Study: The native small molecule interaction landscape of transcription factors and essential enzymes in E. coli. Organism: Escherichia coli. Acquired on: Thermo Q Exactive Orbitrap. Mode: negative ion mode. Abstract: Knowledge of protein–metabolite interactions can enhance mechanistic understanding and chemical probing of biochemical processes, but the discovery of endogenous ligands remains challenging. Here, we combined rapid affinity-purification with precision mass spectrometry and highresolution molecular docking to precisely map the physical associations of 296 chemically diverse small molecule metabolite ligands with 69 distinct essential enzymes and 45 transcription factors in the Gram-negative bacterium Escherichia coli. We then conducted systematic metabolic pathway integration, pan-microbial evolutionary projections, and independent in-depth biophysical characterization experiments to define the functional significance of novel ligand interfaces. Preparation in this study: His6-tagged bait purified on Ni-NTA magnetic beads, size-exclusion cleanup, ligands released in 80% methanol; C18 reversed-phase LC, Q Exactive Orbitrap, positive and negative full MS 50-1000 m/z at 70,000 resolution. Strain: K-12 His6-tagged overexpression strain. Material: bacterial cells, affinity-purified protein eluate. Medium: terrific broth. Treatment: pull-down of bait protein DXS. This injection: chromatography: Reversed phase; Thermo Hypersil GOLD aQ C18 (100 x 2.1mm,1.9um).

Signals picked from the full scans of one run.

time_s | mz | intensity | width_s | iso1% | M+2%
69 | 134.972 | 1.7e5 | 10 | - | -
70 | 334.896 | 1.8e7 | 20 | 4 | 2
70 | 228.931 | 1.8e7 | 25 | 2 | -
70 | 162.959 | 1.6e7 | 27 | - | -
70 | 268.924 | 1.0e7 | 23 | 2 | -
70 | 440.860 | 8.0e6 | 20 | 6 | -
70 | 347.885 | 5.4e6 | 18 | 6 | -
70 | 188.938 | 4.2e6 | 28 | - | -
70 | 206.949 | 1.6e6 | 27 | - | -
70 | 202.952 | 1.3e6 | 26 | - | -
70 | 453.850 | 1.2e6 | 14 | - | -
70 | 641.775 | 7.4e5 | 15 | - | -
70 | 314.900 | 7.1e5 | 16 | - | -
70 | 392.854 | 6.6e5 | 21 | - | -
70 | 692.781 | 6.5e5 | 14 | - | -
70 | 747.740 | 6.3e5 | 14 | 42 | -
70 | 694.757 | 5.9e5 | 14 | 47 | -
70 | 555.807 | 5.8e5 | 15 | 34 | -
70 | 348.387 | 5.6e5 | 14 | 56 | -
70 | 608.789 | 4.1e5 | 15 | - | -
70 | 387.878 | 3.8e5 | 18 | - | -
70 | 906.685 | 3.1e5 | 12 | - | -
70 | 588.793 | 3.1e5 | 14 | - | -
70 | 394.851 | 2.3e5 | 13 | - | -
71 | 119.052 | 2.8e5 | 15 | - | -
71 | 396.861 | 2.8e5 | 15 | - | -
73 | 187.954 | 1.7e5 | 20 | - | -
74 | 230.935 | 2.8e5 | 25 | - | -
74 | 442.866 | 1.8e5 | 14 | - | -
75 | 134.893 | 7.2e6 | 16 | - | -
75 | 136.890 | 2.2e6 | 16 | - | -
75 | 135.893 | 8.2e5 | 18 | - | -
75 | 272.921 | 3.8e5 | 30 | - | -
75 | 132.899 | 3.5e5 | 18 | - | -
75 | 149.008 | 3.2e5 | 33 | - | -
75 | 137.891 | 2.7e5 | 15 | - | -
75 | 436.844 | 1.7e5 | 19 | - | -
76 | 165.040 | 1.5e6 | 24 | 6 | 7
76 | 376.865 | 2.0e5 | 16 | - | -
80 | 171.959 | 2.0e5 | 21 | - | -
90 | 156.029 | 1.9e5 | 23 | - | -
90 | 200.092 | 1.7e5 | 28 | - | -
117 | 244.905 | 5.4e5 | 24 | - | -
117 | 178.933 | 3.5e5 | 27 | - | -
117 | 310.877 | 3.1e5 | 23 | - | -
117 | 350.870 | 2.8e5 | 22 | - | -
117 | 416.841 | 2.3e5 | 23 | - | -
119 | 204.912 | 4.1e5 | 23 | - | -
192 | 214.108 | 4.4e5 | 26 | 11 | -
204 | 198.040 | 2.7e5 | 19 | - | -
209 | 168.029 | 1.9e5 | 17 | - | -
210 | 170.081 | 6.0e5 | 15 | 10 | -
210 | 277.129 | 3.4e5 | 15 | 12 | -
210 | 126.091 | 2.3e5 | 17 | 9 | -
214 | 152.034 | 2.9e5 | 17 | 8 | -
223 | 228.123 | 3.4e5 | 12 | 11 | -
241 | 140.107 | 2.2e5 | 22 | - | -
244 | 184.097 | 7.1e5 | 20 | 10 | -
254 | 243.160 | 2.0e5 | 6 | - | -
287 | 193.099 | 2.2e5 | 6 | - | -
301 | 172.957 | 8.3e5 | 247 | - | -
301 | 133.013 | 1.7e5 | 231 | - | -
309 | 216.853 | 2.8e5 | 27 | - | -
311 | 242.176 | 1.2e6 | 6 | 13 | -
311 | 130.050 | 2.9e5 | 426 | - | -
315 | 133.068 | 4.6e5 | 22 | 6 | -
315 | 119.052 | 2.4e5 | 31 | - | -
316 | 194.905 | 5.0e6 | 137 | - | -
316 | 196.902 | 2.1e5 | 124 | - | -
326 | 195.905 | 7.9e5 | 138 | - | -
326 | 192.910 | 2.4e5 | 137 | - | -
337 | 159.084 | 8.5e5 | 20 | 8 | 5
338 | 228.931 | 1.9e5 | 46 | - | -
348 | 162.959 | 2.1e5 | 50 | - | -
356 | 167.052 | 2.3e5 | 119 | - | -
365 | 157.122 | 1.5e6 | 15 | 10 | -
370 | 170.978 | 2.6e5 | 275 | - | -
376 | 272.883 | 6.6e5 | 78 | - | -
380 | 227.165 | 2.1e5 | 10 | 15 | -
389 | 293.176 | 8.5e5 | 11 | 16 | -
389 | 120.065 | 2.7e5 | 432 | - | -
390 | 171.138 | 9.9e5 | 10 | 10 | -
395 | 240.870 | 9.0e5 | 61 | - | -
395 | 238.869 | 6.1e5 | 61 | - | -
395 | 237.871 | 5.6e5 | 61 | - | -
395 | 234.872 | 5.4e5 | 61 | - | -
395 | 242.872 | 3.5e5 | 61 | - | -
395 | 239.871 | 3.4e5 | 62 | - | -
399 | 236.870 | 3.4e5 | 61 | - | -
402 | 185.154 | 2.7e5 | 11 | 10 | -
402 | 313.238 | 2.0e5 | 6 | - | -
406 | 221.121 | 1.8e6 | 5 | 11 | -
406 | 447.134 | 3.3e5 | 6 | 22 | -
410 | 165.040 | 2.2e6 | 11 | 4 | 6
410 | 193.071 | 1.1e6 | 7 | 6 | 6
410 | 123.901 | 7.1e5 | 122 | - | -
410 | 149.008 | 4.7e5 | 12 | - | -
410 | 166.039 | 2.2e5 | 11 | - | -
410 | 318.207 | 1.8e5 | 5 | - | -
411 | 199.169 | 2.1e6 | 6 | 13 | -
411 | 412.966 | 2.8e5 | 6 | - | -
411 | 368.976 | 1.9e5 | 10 | - | -
411 | 179.055 | 1.8e5 | 9 | - | -
414 | 279.917 | 5.1e5 | 6 | - | -
414 | 270.207 | 2.2e5 | 6 | - | -
415 | 225.185 | 6.7e5 | 6 | 16 | -
415 | 269.212 | 5.5e5 | 14 | 16 | -
416 | 213.185 | 8.0e5 | 11 | 13 | -
419 | 299.259 | 2.5e5 | 7 | - | -
420 | 295.227 | 1.7e5 | 15 | - | -
422 | 121.065 | 4.8e5 | 17 | 11 | -
422 | 212.074 | 3.6e5 | 441 | - | -
422 | 494.969 | 2.4e5 | 5 | - | -
426 | 239.201 | 1.4e6 | 6 | 17 | -
427 | 227.201 | 2.4e7 | 6 | 15 | 1
427 | 156.894 | 5.6e5 | 109 | - | -
427 | 164.894 | 3.7e5 | 112 | - | -
428 | 161.893 | 3.8e5 | 111 | - | -
428 | 158.892 | 3.6e5 | 114 | - | -
428 | 341.280 | 1.9e5 | 7 | - | -
430 | 145.049 | 7.8e5 | 7 | - | -
430 | 297.243 | 5.2e5 | 15 | 17 | -
431 | 184.983 | 1.2e6 | 6 | - | -
431 | 162.892 | 9.3e5 | 117 | - | -
431 | 226.181 | 3.4e5 | 11 | - | -
431 | 161.912 | 2.2e5 | 105 | - | -
432 | 257.212 | 3.3e5 | 6 | - | -
432 | 125.899 | 2.8e5 | 58 | - | -
432 | 179.055 | 2.2e5 | 7 | - | -
433 | 361.205 | 2.3e5 | 5 | - | -
434 | 239.059 | 4.4e6 | 7 | 2 | 10
434 | 223.028 | 2.7e6 | 6 | 3 | 8
434 | 240.058 | 5.8e5 | 6 | - | -
434 | 224.027 | 3.6e5 | 7 | - | -
436 | 265.147 | 1.4e8 | 6 | 13 | 5
436 | 253.217 | 1.3e7 | 6 | 17 | -
436 | 297.152 | 4.1e6 | 8 | 16 | -
436 | 648.418 | 2.3e6 | 5 | 32 | -
436 | 365.072 | 1.8e6 | 6 | 20 | 6
436 | 553.284 | 3.8e5 | 4 | - | -
436 | 408.206 | 2.7e5 | 6 | 31 | -
436 | 305.140 | 1.9e5 | 6 | - | -
437 | 241.217 | 3.6e7 | 5 | 17 | 1
437 | 594.962 | 3.5e5 | 5 | - | -
437 | 671.440 | 2.4e5 | 7 | - | -
437 | 439.112 | 1.9e5 | 7 | - | -
438 | 187.097 | 3.9e5 | 8 | 13 | -
439 | 134.893 | 3.4e6 | 75 | - | -
439 | 136.890 | 1.1e6 | 66 | - | -
439 | 216.853 | 7.7e5 | 31 | - | -
439 | 385.165 | 4.4e5 | 5 | - | -
439 | 135.893 | 4.1e5 | 65 | - | -
439 | 431.170 | 3.5e5 | 5 | - | -
439 | 180.841 | 3.3e5 | 44 | - | -
439 | 178.843 | 3.2e5 | 21 | - | -
439 | 272.883 | 2.8e5 | 14 | - | -
439 | 585.015 | 2.3e5 | 5 | - | -
439 | 119.049 | 2.1e5 | 5 | - | -
439 | 217.853 | 1.7e5 | 94 | - | -
439 | 132.899 | 1.7e5 | 66 | - | -
440 | 173.081 | 1.5e6 | 6 | 9 | -
440 | 321.174 | 1.2e6 | 5 | - | -
440 | 160.892 | 6.6e5 | 111 | - | -
440 | 159.893 | 6.3e5 | 111 | - | -
440 | 165.073 | 2.7e5 | 26 | - | -
441 | 271.227 | 2.4e6 | 5 | 18 | -
441 | 279.232 | 1.2e6 | 12 | 21 | -
441 | 171.102 | 6.4e5 | 8 | 12 | -
441 | 497.311 | 2.2e5 | 5 | - | -
443 | 311.168 | 1.1e7 | 7 | 18 | 5
443 | 157.086 | 1.4e6 | 6 | 9 | -
443 | 228.965 | 3.2e5 | 27 | - | -
443 | 125.899 | 2.3e5 | 9 | - | -
443 | 541.338 | 1.8e5 | 6 | - | -
444 | 279.163 | 6.9e5 | 5 | - | -
445 | 267.232 | 3.5e6 | 7 | 18 | -
445 | 309.174 | 2.5e6 | 5 | - | -
445 | 381.337 | 1.8e5 | 7 | - | -
446 | 351.220 | 2.3e5 | 5 | - | -
447 | 255.232 | 1.8e8 | 6 | 18 | 1
447 | 301.238 | 3.2e5 | 6 | - | -
447 | 221.103 | 1.8e5 | 6 | - | -
449 | 125.899 | 2.2e5 | 9 | - | -
450 | 374.244 | 2.2e5 | 5 | - | -
451 | 353.200 | 1.5e6 | 5 | 16 | -
451 | 285.243 | 2.3e5 | 6 | - | -
452 | 196.983 | 3.8e6 | 7 | 4 | -
452 | 218.985 | 1.1e6 | 7 | - | -
452 | 156.012 | 8.3e5 | 6 | - | -
452 | 385.178 | 8.1e5 | 5 | - | -
452 | 356.000 | 6.6e5 | 6 | - | -
452 | 355.167 | 4.3e5 | 5 | - | -
452 | 402.006 | 3.9e5 | 6 | - | -
452 | 136.006 | 2.0e5 | 5 | - | -
453 | 183.010 | 2.9e5 | 8 | - | -
453 | 421.226 | 1.9e5 | 5 | - | -
453 | 148.076 | 1.8e5 | 452 | - | -
454 | 325.184 | 3.9e7 | 8 | 20 | 4
454 | 281.248 | 1.6e7 | 6 | 20 | 2
454 | 293.179 | 4.8e6 | 6 | 15 | 5
454 | 397.226 | 6.6e5 | 5 | - | -
454 | 425.109 | 6.6e5 | 7 | 27 | -
454 | 323.190 | 2.6e5 | 7 | - | -
454 | 768.491 | 2.2e5 | 6 | - | -
456 | 788.975 | 7.2e5 | 5 | - | -
456 | 163.060 | 6.5e5 | 19 | - | -
456 | 441.251 | 5.8e5 | 4 | - | -
456 | 279.123 | 5.6e5 | 5 | - | -
456 | 133.065 | 1.7e5 | 5 | - | -
457 | 193.071 | 3.3e5 | 7 | - | -
458 | 269.248 | 1.6e7 | 9 | 19 | 2
458 | 485.278 | 1.0e6 | 5 | 21 | -
459 | 529.304 | 7.6e5 | 5 | 26 | -
459 | 573.331 | 4.0e5 | 5 | - | -
459 | 125.899 | 2.0e5 | 15 | - | -
460 | 339.199 | 1.0e7 | 7 | 20 | 5
460 | 135.044 | 2.4e6 | 6 | 9 | -
460 | 617.357 | 3.3e5 | 5 | - | -
460 | 367.215 | 2.3e5 | 5 | - | -
462 | 347.243 | 8.2e5 | 6 | 20 | -
462 | 389.254 | 5.4e5 | 30 | 23 | -
463 | 307.195 | 1.4e6 | 5 | 16 | -
463 | 299.259 | 5.0e5 | 7 | 19 | -
463 | 307.264 | 2.8e5 | 6 | - | -
464 | 341.269 | 2.9e5 | 5 | - | -
465 | 337.205 | 6.1e6 | 5 | 17 | -
465 | 267.091 | 3.1e6 | 6 | - | -
465 | 413.196 | 1.1e6 | 7 | 29 | -
465 | 295.264 | 8.5e5 | 6 | 22 | -
465 | 251.059 | 7.6e5 | 6 | - | -
465 | 268.090 | 3.4e5 | 6 | - | -
465 | 269.087 | 3.0e5 | 6 | - | -
466 | 417.249 | 2.0e5 | 20 | 32 | -
469 | 473.282 | 3.7e5 | 6 | - | -
469 | 423.384 | 2.4e5 | 6 | - | -
469 | 353.215 | 1.9e5 | 7 | - | -
470 | 283.264 | 7.1e7 | 6 | 20 | 2
470 | 381.231 | 3.0e6 | 5 | 20 | -
472 | 321.210 | 1.1e6 | 4 | - | -
472 | 239.059 | 5.6e5 | 8 | - | -
474 | 425.257 | 1.2e6 | 5 | - | -
474 | 313.078 | 7.9e5 | 6 | - | -
475 | 309.280 | 5.8e5 | 6 | 22 | -
475 | 351.221 | 5.5e5 | 6 | - | -
476 | 469.283 | 8.1e5 | 5 | 22 | -
477 | 513.309 | 5.4e5 | 5 | - | -
477 | 564.343 | 2.9e5 | 5 | - | -
478 | 557.336 | 2.6e5 | 5 | - | -
480 | 395.247 | 5.5e5 | 5 | - | -
482 | 297.279 | 2.0e6 | 5 | 21 | -
482 | 439.272 | 4.6e5 | 6 | - | -
483 | 365.236 | 5.9e5 | 5 | - | -
484 | 369.300 | 4.8e5 | 5 | - | -
484 | 483.299 | 2.9e5 | 5 | - | -
488 | 409.262 | 2.9e5 | 5 | - | -
490 | 383.316 | 4.7e5 | 6 | 25 | -
490 | 423.348 | 1.9e5 | 7 | - | -
493 | 311.295 | 7.0e6 | 5 | 20 | -
493 | 295.122 | 6.4e5 | 5 | - | -
493 | 364.270 | 4.7e5 | 9 | 18 | -
494 | 375.275 | 4.1e5 | 6 | - | -
494 | 465.430 | 3.1e5 | 7 | 35 | -
494 | 481.299 | 3.0e5 | 7 | - | -
495 | 337.311 | 3.7e5 | 6 | - | -
497 | 341.109 | 3.1e5 | 5 | - | -
500 | 193.071 | 2.4e6 | 5 | - | -
500 | 267.091 | 2.1e6 | 5 | - | -
500 | 165.040 | 2.0e6 | 6 | - | -
500 | 251.059 | 6.0e5 | 6 | - | -
500 | 149.008 | 5.0e5 | 7 | - | -
500 | 166.039 | 2.3e5 | 6 | - | -
500 | 385.259 | 2.2e5 | 33 | 31 | -
500 | 194.071 | 2.1e5 | 5 | - | -
500 | 268.090 | 2.0e5 | 6 | - | -
500 | 269.087 | 1.9e5 | 6 | - | -
502 | 465.304 | 6.5e6 | 5 | 29 | 3
502 | 397.332 | 1.1e6 | 6 | 22 | -
502 | 423.347 | 3.9e5 | 5 | - | -
504 | 205.159 | 6.4e6 | 5 | 14 | -
504 | 897.549 | 1.3e6 | 6 | 51 | -
504 | 325.311 | 1.2e6 | 6 | 23 | -
504 | 853.523 | 1.1e6 | 6 | 51 | -
504 | 941.575 | 1.1e6 | 6 | 55 | 20
504 | 985.601 | 1.1e6 | 5 | 54 | -
504 | 1029.628 | 8.2e5 | 5 | 57 | 20
504 | 809.497 | 7.4e5 | 6 | 49 | -
504 | 1073.653 | 5.6e5 | 5 | 65 | -
504 | 297.047 | 4.9e5 | 6 | - | -
504 | 765.470 | 4.4e5 | 6 | 55 | -
504 | 1117.679 | 4.1e5 | 6 | 58 | -
504 | 1161.706 | 2.9e5 | 6 | - | -
506 | 329.288 | 1.4e7 | 36 | 21 | 4
506 | 327.309 | 1.2e7 | 27 | 22 | 3
506 | 357.283 | 4.0e5 | 28 | - | -
506 | 301.165 | 2.2e5 | 7 | - | -
506 | 401.327 | 1.8e5 | 26 | - | -
508 | 411.347 | 2.5e5 | 11 | - | -
509 | 345.283 | 4.2e5 | 30 | 25 | -
509 | 911.565 | 2.7e5 | 5 | - | -
510 | 391.234 | 5.1e5 | 45 | 27 | -
511 | 387.275 | 2.1e6 | 35 | 25 | 13
511 | 219.175 | 1.5e6 | 9 | 14 | -
515 | 331.267 | 5.5e6 | 50 | 19 | 2
515 | 329.251 | 7.8e5 | 50 | 20 | -
515 | 154.946 | 5.5e5 | 55 | - | -
515 | 408.267 | 3.8e5 | 45 | - | -
515 | 343.267 | 3.1e5 | 35 | - | -
515 | 152.967 | 2.8e5 | 53 | - | -
515 | 449.221 | 2.4e5 | 43 | - | -
515 | 404.273 | 2.1e5 | 40 | - | -
515 | 371.065 | 1.9e5 | 21 | - | -
516 | 323.153 | 5.7e5 | 5 | - | -
516 | 169.031 | 4.8e5 | 54 | - | -
518 | 339.326 | 3.9e6 | 5 | 23 | -
518 | 365.342 | 3.8e5 | 5 | - | -
520 | 405.286 | 3.3e7 | 40 | 27 | 6
520 | 407.265 | 1.7e6 | 48 | - | -
520 | 168.998 | 1.2e6 | 76 | - | -
520 | 403.270 | 7.9e5 | 47 | - | -
520 | 226.986 | 3.8e5 | 73 | - | -
520 | 231.087 | 3.5e5 | 142 | - | -
520 | 466.254 | 2.9e5 | 38 | - | -
520 | 419.265 | 2.6e5 | 40 | - | -
520 | 702.507 | 2.5e5 | 30 | 49 | -
520 | 333.263 | 2.4e5 | 36 | - | -
521 | 425.363 | 6.9e5 | 7 | 33 | -
521 | 175.060 | 1.8e5 | 79 | - | -
522 | 507.478 | 2.7e5 | 10 | - | -
522 | 467.286 | 2.0e5 | 41 | - | -
525 | 367.197 | 3.2e5 | 9 | - | -
525 | 321.192 | 2.7e5 | 12 | - | -
527 | 150.988 | 8.9e5 | 67 | - | -
527 | 483.263 | 5.7e5 | 51 | - | -
527 | 449.294 | 4.0e5 | 66 | - | -
527 | 465.270 | 3.2e5 | 39 | - | -
527 | 481.283 | 3.0e5 | 37 | - | -
527 | 395.388 | 2.9e5 | 12 | - | -
527 | 481.302 | 2.8e5 | 35 | - | -
527 | 437.240 | 2.3e5 | 30 | - | -
528 | 465.252 | 9.9e5 | 38 | - | -
528 | 461.294 | 5.3e5 | 55 | - | -
528 | 432.296 | 2.9e5 | 36 | - | -
528 | 433.316 | 2.6e5 | 37 | - | -
528 | 467.231 | 1.9e5 | 46 | - | -
530 | 140.985 | 1.0e6 | 24 | - | -
530 | 439.378 | 4.5e5 | 5 | - | -
530 | 793.568 | 3.5e5 | 33 | - | -
530 | 447.242 | 1.7e5 | 38 | - | -
531 | 479.304 | 2.2e6 | 38 | 37 | -
531 | 403.306 | 1.9e6 | 38 | 25 | -
531 | 167.019 | 9.7e5 | 71 | - | -
531 | 407.293 | 5.7e5 | 38 | - | -
531 | 443.242 | 3.5e5 | 71 | - | -
531 | 419.301 | 2.9e5 | 38 | - | -
531 | 433.244 | 1.9e5 | 39 | - | -
532 | 697.291 | 7.5e6 | 5 | 42 | 11
532 | 681.296 | 5.6e6 | 5 | 40 | -
532 | 447.133 | 2.0e6 | 5 | 20 | -
532 | 671.267 | 1.2e6 | 5 | 46 | -
532 | 901.445 | 9.9e5 | 5 | 50 | -
532 | 477.325 | 7.2e5 | 45 | - | -
532 | 1041.584 | 5.6e5 | 5 | - | -
532 | 523.239 | 1.9e5 | 34 | - | -
538 | 375.257 | 9.1e5 | 46 | 25 | -
538 | 391.288 | 6.0e5 | 76 | - | -
538 | 478.327 | 2.4e5 | 36 | - | -
539 | 353.342 | 1.8e6 | 7 | 23 | -
539 | 501.229 | 2.8e5 | 58 | - | -
539 | 379.279 | 2.2e5 | 68 | - | -
539 | 541.250 | 2.0e5 | 59 | - | -
545 | 385.296 | 2.6e5 | 62 | - | -
547 | 250.144 | 3.2e5 | 6 | - | -
549 | 377.272 | 8.0e6 | 64 | 23 | -
549 | 453.270 | 1.1e6 | 64 | 29 | -
549 | 511.257 | 8.9e5 | 57 | - | -
549 | 742.539 | 8.0e5 | 43 | - | -
550 | 116.933 | 5.8e5 | 21 | - | -
557 | 743.542 | 3.5e5 | 47 | - | -
557 | 297.046 | 2.8e5 | 14 | - | -
557 | 794.571 | 1.8e5 | 59 | - | -
558 | 453.394 | 2.4e5 | 5 | - | -
559 | 265.033 | 1.7e5 | 24 | - | -
560 | 435.260 | 7.8e5 | 49 | 28 | -
560 | 367.243 | 3.4e5 | 68 | - | -
560 | 512.259 | 3.1e5 | 40 | - | -
568 | 825.107 | 7.9e5 | 6 | - | -
568 | 207.138 | 1.8e5 | 27 | - | -
569 | 116.933 | 6.1e5 | 15 | - | -
579 | 367.357 | 3.5e6 | 10 | 25 | -
588 | 165.040 | 7.5e6 | 9 | - | -
588 | 223.028 | 5.2e6 | 15 | - | -
588 | 803.196 | 2.7e6 | 6 | 69 | 57
588 | 149.008 | 1.9e6 | 9 | - | -
588 | 240.058 | 1.0e6 | 15 | - | -
588 | 166.039 | 7.0e5 | 10 | - | -
588 | 241.056 | 6.9e5 | 15 | - | -
588 | 224.027 | 6.3e5 | 15 | - | -
588 | 793.167 | 5.2e5 | 8 | - | -
588 | 167.037 | 4.8e5 | 7 | - | -
588 | 794.168 | 4.7e5 | 5 | - | -
588 | 795.166 | 4.7e5 | 7 | 54 | -
588 | 820.186 | 2.8e5 | 7 | - | -
588 | 387.096 | 2.7e5 | 7 | - | -
589 | 239.059 | 8.0e6 | 15 | - | -
591 | 1119.713 | 2.6e5 | 7 | 84 | -
596 | 879.214 | 1.5e6 | 9 | - | -
597 | 313.078 | 3.2e6 | 13 | - | -
597 | 877.215 | 2.2e6 | 10 | - | -
597 | 869.184 | 6.5e5 | 9 | - | -
597 | 868.186 | 4.9e5 | 9 | - | -
